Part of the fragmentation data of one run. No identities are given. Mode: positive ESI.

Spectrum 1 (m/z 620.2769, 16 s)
112.896 / 100
114.893 / 55
180.904 / 11
196.878 / 29
212.853 / 22
260.844 / 5
276.819 / 14
334.777 / 4
336.778 / 4
338.820 / 4
352.744 / 4
620.277 / 31

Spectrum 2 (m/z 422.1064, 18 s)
96.922 / 19
112.896 / 33
114.893 / 15
142.948 / 6
164.930 / 13
165.138 / 4
180.904 / 17
182.903 / 15
186.911 / 4
195.821 / 4
196.879 / 8
213.046 / 4
244.872 / 6
284.845 / 4
288.860 / 6
310.070 / 4
365.106 / 18
422.105 / 100

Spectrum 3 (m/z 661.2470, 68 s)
136.076 / 100
148.076 / 4
193.097 / 6
221.092 / 13
251.102 / 19
336.119 / 20

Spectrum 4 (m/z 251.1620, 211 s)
89.060 / 6
93.070 / 5
143.063 / 5
229.075 / 20
251.162 / 100

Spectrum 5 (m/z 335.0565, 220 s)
65.954 / 4
128.119 / 5
335.061 / 100

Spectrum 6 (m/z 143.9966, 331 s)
59.050 / 5
62.930 / 16
79.018 / 17
84.960 / 70
88.023 / 12
97.008 / 9
102.970 / 13
103.956 / 11
116.972 / 7
120.024 / 13
120.965 / 11
120.981 / 4
121.966 / 100
122.019 / 82

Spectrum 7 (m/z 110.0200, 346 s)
77.999 / 11
81.034 / 13
87.004 / 100
88.004 / 9
96.009 / 9
97.010 / 5

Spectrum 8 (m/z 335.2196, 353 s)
65.888 / 6
71.086 / 8
78.949 / 5
85.102 / 11
89.060 / 14
102.119 / 6
133.085 / 8
224.940 / 8
243.935 / 6
306.859 / 7
335.220 / 100

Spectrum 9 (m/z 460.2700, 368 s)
56.894 / 7
104.942 / 7
119.086 / 13
133.065 / 100
164.831 / 7
281.137 / 25
298.234 / 7

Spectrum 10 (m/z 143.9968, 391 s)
56.965 / 5
62.929 / 19
70.013 / 6
79.018 / 36
84.960 / 69
88.023 / 20
102.970 / 10
103.956 / 9
116.972 / 7
120.965 / 10
121.966 / 100
122.019 / 40

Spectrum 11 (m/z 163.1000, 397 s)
71.930 / 5
72.937 / 33
90.948 / 11
100.024 / 6
105.034 / 29
113.964 / 100
131.974 / 47
154.990 / 5
163.098 / 34

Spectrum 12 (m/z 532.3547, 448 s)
57.070 / 31
59.022 / 5
111.842 / 5
125.048 / 6
138.062 / 6
158.059 / 5
178.785 / 6
263.048 / 12
283.061 / 6
319.109 / 37
341.190 / 7
375.172 / 100
423.059 / 6
431.234 / 50
487.300 / 11
532.354 / 13

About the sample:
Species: Homo sapiens
MS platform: Q Exactive
Time: 12:00 h
Material: saliva
Extract: 80% methanol
Title: SEED - Saliva Dataset
